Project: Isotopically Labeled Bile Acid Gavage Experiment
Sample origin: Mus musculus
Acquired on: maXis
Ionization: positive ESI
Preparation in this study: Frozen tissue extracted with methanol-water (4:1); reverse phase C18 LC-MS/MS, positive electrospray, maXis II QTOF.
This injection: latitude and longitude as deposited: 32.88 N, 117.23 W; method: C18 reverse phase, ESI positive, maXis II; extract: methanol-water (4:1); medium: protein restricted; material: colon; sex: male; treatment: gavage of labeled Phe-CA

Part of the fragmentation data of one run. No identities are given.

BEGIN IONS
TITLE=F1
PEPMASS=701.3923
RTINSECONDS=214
83.0567 3
407.1240 3
644.0161 8
645.0090 3
701.3929 100
END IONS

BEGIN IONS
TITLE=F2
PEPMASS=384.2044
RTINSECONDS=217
81.0712 15
331.2060 20
384.2044 100
END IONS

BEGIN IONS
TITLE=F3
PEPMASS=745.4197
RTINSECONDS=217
129.0496 3
644.0085 3
745.4191 100
END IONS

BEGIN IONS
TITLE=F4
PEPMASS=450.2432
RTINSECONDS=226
89.0586 4
132.9877 3
133.0850 8
161.0650 4
177.1136 3
447.2311 4
450.2432 100
END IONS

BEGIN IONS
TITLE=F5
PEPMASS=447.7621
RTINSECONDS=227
126.0419 90
356.8730 100
END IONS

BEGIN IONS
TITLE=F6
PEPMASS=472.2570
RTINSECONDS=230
89.0587 2
133.0870 4
277.1012 2
469.2481 11
469.7558 3
472.2574 100
END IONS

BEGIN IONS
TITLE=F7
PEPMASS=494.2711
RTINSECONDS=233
145.0184 6
195.1001 6
230.0167 5
492.2583 5
494.2673 100
END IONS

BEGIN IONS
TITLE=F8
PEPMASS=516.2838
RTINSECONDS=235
89.0605 8
356.8733 5
385.0471 10
513.2710 5
513.7722 6
516.2851 100
END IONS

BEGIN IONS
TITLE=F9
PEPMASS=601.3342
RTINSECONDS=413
104.1059 7
155.0101 11
173.0212 4
184.0738 31
261.0351 4
262.9237 9
341.3051 100
342.3089 26
598.3810 5
599.3911 5
END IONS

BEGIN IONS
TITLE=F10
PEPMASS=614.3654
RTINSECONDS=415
122.0606 9
140.0700 22
158.0801 28
159.0828 3
176.0910 15
177.0978 3
220.0342 7
221.0406 2
226.9423 2
251.1232 2
276.0592 3
294.0742 7
341.3042 100
342.3076 20
343.3084 2
542.3235 13
543.3344 4
544.3350 2
560.3361 18
561.3394 3
END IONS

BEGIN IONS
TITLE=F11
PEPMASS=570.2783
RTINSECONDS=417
124.9379 15
142.9488 2
214.9897 3
216.9838 5
234.9973 3
295.1774 2
337.1594 2
465.2356 100
466.2395 20
467.2378 2
483.2459 94
484.2476 21
485.2517 4
570.2820 16
END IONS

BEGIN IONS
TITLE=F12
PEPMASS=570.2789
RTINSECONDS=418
124.9346 6
209.0746 3
465.2357 69
466.2424 23
467.2371 4
483.2466 100
484.2473 24
485.2495 3
570.2769 11
END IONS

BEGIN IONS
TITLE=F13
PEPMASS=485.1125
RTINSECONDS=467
121.0586 2
295.1517 2
427.2062 2
483.3100 3
485.1118 100
END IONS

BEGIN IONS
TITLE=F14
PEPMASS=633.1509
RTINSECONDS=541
90.9750 1
137.0544 1
146.9820 1
158.9634 3
200.9516 1
225.0458 1
226.8768 1
226.9494 5
232.9102 1
252.8737 1
266.9990 1
294.8638 1
297.0869 1
355.0661 1
357.0660 2
633.1500 100
END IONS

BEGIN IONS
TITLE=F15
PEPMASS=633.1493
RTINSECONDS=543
90.9765 5
158.9625 13
195.1011 3
200.9502 3
226.8807 3
226.9492 16
294.8646 6
362.8503 3
633.1496 100
END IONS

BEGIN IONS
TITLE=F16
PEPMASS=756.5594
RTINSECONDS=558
86.0959 1
146.9803 1
184.0726 32
185.0750 2
200.9536 1
216.9217 1
226.9506 1
502.3337 1
573.4869 1
697.4767 1
756.5594 100
END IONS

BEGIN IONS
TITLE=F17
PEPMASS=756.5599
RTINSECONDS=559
125.0000 1
146.9818 2
184.0730 41
185.0750 1
216.9195 1
226.9516 2
352.8951 1
573.4858 1
697.4807 1
756.5591 100
END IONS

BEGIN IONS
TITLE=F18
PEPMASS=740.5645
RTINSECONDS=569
107.9664 1
123.0412 1
146.9788 1
158.9650 1
181.0848 1
184.0725 15
200.9520 10
211.0921 1
216.9249 1
218.9206 1
226.9521 2
251.0910 1
264.9234 1
277.1125 1
306.2809 1
323.1466 1
336.9283 4
341.1525 1
361.2777 1
378.2800 1
400.8992 1
404.9109 2
438.1870 1
472.8968 1
556.5097 1
560.5095 1
578.5139 4
579.5180 1
601.5138 2
680.5003 1
737.4932 1
738.5496 2
740.5635 100
END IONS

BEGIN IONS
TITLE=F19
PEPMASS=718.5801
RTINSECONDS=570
90.9762 3
174.9521 6
184.0724 37
200.9525 8
216.9220 5
226.9510 6
238.2225 3
242.9412 4
252.8776 4
254.2464 7
264.2690 3
266.2829 15
272.2585 4
282.2804 5
284.2954 23
285.2962 7
300.2858 3
302.3064 5
303.3067 2
310.2715 3
310.9305 4
318.2973 4
326.3113 4
378.9184 4
502.4952 3
520.5060 17
521.5151 12
536.5039 4
538.5180 100
539.5250 39
540.5208 8
541.5251 2
556.5298 59
557.5325 20
558.5330 4
575.5014 6
END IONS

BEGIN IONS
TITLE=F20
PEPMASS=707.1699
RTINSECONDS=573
123.0404 2
128.9547 2
158.9636 7
183.0662 2
184.0727 100
185.0765 6
200.9522 18
205.0477 2
216.9200 4
226.9515 12
232.9167 2
242.9395 3
310.9298 3
336.9260 5
368.8878 4
378.9155 2
436.8622 2
437.1940 2
704.5102 2
705.4612 3
707.1711 77
END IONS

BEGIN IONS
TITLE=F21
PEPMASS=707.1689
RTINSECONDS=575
90.9761 3
124.9998 4
128.9501 3
132.9884 2
158.9652 6
181.0843 2
184.0726 100
185.0780 4
200.9523 13
226.9485 12
232.9134 4
242.9374 3
252.8799 3
336.9249 4
367.1709 2
436.8645 2
705.4890 3
707.1664 34
END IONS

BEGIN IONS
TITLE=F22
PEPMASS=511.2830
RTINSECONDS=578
90.9757 3
128.9512 3
142.9372 100
158.9628 7
209.0745 3
223.0896 4
235.1275 5
237.1113 4
256.2635 16
277.1370 4
283.2618 17
311.2916 4
508.5581 3
509.2929 3
511.2842 5
END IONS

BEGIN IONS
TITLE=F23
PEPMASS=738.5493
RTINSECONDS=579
146.9794 1
158.9656 1
164.9205 1
184.0730 5
200.9495 2
203.1802 1
216.9218 1
226.9492 2
311.2581 1
361.2697 1
484.3228 2
595.4680 1
597.4915 1
738.5499 100
END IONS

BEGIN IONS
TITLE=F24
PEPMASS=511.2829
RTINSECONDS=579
90.9754 6
123.0422 11
142.9381 100
179.0694 3
181.0805 4
184.8888 5
205.0833 3
231.0677 3
256.2644 14
274.2784 3
283.2618 25
284.2660 4
310.8343 3
449.2146 3
508.2806 3
508.5842 4
509.2589 8
END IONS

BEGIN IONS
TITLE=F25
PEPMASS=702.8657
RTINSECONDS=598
90.9767 5
123.0416 3
158.9635 18
184.0730 45
197.0781 3
200.9506 7
209.0772 2
211.0940 2
216.9266 5
226.8737 2
226.9506 100
227.9529 4
267.1188 2
294.8617 3
309.1264 2
336.9210 2
362.9285 14
363.9277 3
430.9165 3
431.9098 2
437.2029 4
564.4972 6
END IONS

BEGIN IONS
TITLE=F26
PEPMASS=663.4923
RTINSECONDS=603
90.9756 3
123.0408 5
128.0314 3
128.9521 3
158.9621 8
190.9222 4
197.0796 4
200.9515 16
216.9225 5
226.9514 23
237.1186 3
252.8777 3
264.9303 4
320.8643 3
325.1743 4
329.1607 3
334.2346 4
336.9253 6
387.1600 3
391.1421 2
421.2666 16
457.3130 5
551.3322 4
576.4586 12
577.4558 4
594.5077 12
595.5139 3
645.4724 4
660.5283 3
661.3115 2
661.4286 3
663.4940 100
END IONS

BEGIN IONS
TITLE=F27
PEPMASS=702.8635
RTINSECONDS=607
90.9767 8
123.0415 3
158.9634 23
162.9966 3
175.0368 2
181.0824 2
184.0732 19
200.9516 7
216.9211 6
218.9183 3
226.9517 100
227.9528 5
231.0647 2
232.9088 3
235.1320 2
265.1184 2
291.9018 3
294.9383 8
362.9250 11
430.9152 5
669.9802 2
END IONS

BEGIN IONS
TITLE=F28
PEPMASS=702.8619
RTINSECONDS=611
90.9764 12
128.9512 2
158.9638 28
164.0804 2
181.0841 3
184.0720 18
200.9507 6
209.0770 2
216.9216 5
226.9504 100
227.9561 4
228.9519 2
294.9353 4
362.9252 15
430.9144 3
669.4721 2
670.4807 2
699.4883 7
700.4916 4
701.3361 3
END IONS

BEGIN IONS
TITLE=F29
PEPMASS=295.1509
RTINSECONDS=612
90.9759 100
123.0413 4
158.9633 44
179.0675 11
195.0982 8
235.0923 5
235.1337 4
237.1056 20
263.1243 4
295.1510 7
END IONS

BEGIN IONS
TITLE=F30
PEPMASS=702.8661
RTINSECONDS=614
90.9768 4
158.9632 19
175.0339 2
181.0823 3
184.0726 9
200.9500 4
216.9219 6
226.9511 100
227.9517 3
232.9114 3
294.9397 6
362.9256 15
430.9152 4
437.1849 2
669.4733 3
670.4747 4
699.4943 6
700.4943 4
END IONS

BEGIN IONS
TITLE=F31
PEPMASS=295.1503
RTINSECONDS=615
90.9756 100
123.0394 6
158.9638 30
179.0660 19
195.1038 7
226.9509 9
235.0921 14
235.1285 5
237.1085 17
293.1319 5
293.1727 5
295.1500 10
END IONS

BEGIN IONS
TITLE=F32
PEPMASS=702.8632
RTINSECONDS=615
90.9770 8
103.0132 2
137.0554 3
158.9640 37
184.0734 13
193.0838 2
200.9507 7
216.9217 7
226.9505 100
227.9520 3
237.1076 2
294.9373 6
310.9353 2
362.9231 12
430.9134 4
578.5054 2
641.5542 2
699.4871 7
699.5913 2
699.9811 2
END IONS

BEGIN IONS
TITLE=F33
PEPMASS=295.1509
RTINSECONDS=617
90.9764 100
123.0405 8
135.0017 3
158.9631 49
165.0884 4
179.0672 10
226.9547 5
237.1091 10
293.1396 4
295.1504 4
END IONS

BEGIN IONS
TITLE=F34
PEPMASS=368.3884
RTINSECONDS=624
95.0848 4
102.0900 9
121.0636 3
123.0406 7
135.0766 3
137.0575 3
163.0021 8
175.0343 3
177.0932 3
179.0656 6
209.0766 4
237.1099 11
293.1297 4
309.1654 4
368.3882 100
END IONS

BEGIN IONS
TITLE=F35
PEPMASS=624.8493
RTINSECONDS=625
90.9772 3
123.0433 2
158.9628 14
181.0831 3
200.9518 10
216.9234 23
218.9196 6
223.0941 2
226.9513 33
352.8969 3
455.9822 2
477.9865 4
540.0049 8
558.0158 2
621.4183 4
622.0300 100
623.0323 15
END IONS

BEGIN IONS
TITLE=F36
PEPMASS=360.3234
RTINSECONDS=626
90.9765 100
123.0410 10
137.0561 5
158.9637 67
162.9958 5
191.0649 4
226.9513 19
END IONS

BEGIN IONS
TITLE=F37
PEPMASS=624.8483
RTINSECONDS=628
80.9492 3
90.9751 6
123.0424 2
137.0578 3
158.9632 23
181.0834 2
200.9518 15
216.9211 29
218.9197 6
226.9510 41
227.9570 3
331.9532 2
352.8957 3
353.9591 2
393.9780 2
455.9845 3
477.9918 2
540.0052 11
558.0251 4
621.4182 3
622.0289 100
623.0287 15
END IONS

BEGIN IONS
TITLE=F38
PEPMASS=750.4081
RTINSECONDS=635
158.9628 3
216.9217 4
226.9514 7
709.3805 100
710.3843 49
711.3813 53
712.3842 18
713.3876 4
END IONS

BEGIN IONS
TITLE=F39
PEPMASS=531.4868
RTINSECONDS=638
90.9762 15
107.9665 2
120.9874 2
121.0645 2
122.9803 3
123.0405 9
132.9865 4
137.0589 5
158.9654 8
190.9231 11
191.0304 2
192.9197 4
197.0779 7
200.9520 35
209.0780 5
216.9203 4
226.9509 11
253.1049 4
266.9793 2
343.1633 3
473.4128 3
528.4058 3
529.4230 5
531.4862 100
END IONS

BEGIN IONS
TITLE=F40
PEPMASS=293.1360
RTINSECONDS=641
90.9762 100
123.0417 13
137.0943 4
158.9632 54
179.0688 14
191.1013 4
226.9505 10
235.0970 5
236.0942 5
237.1083 23
293.1358 4
END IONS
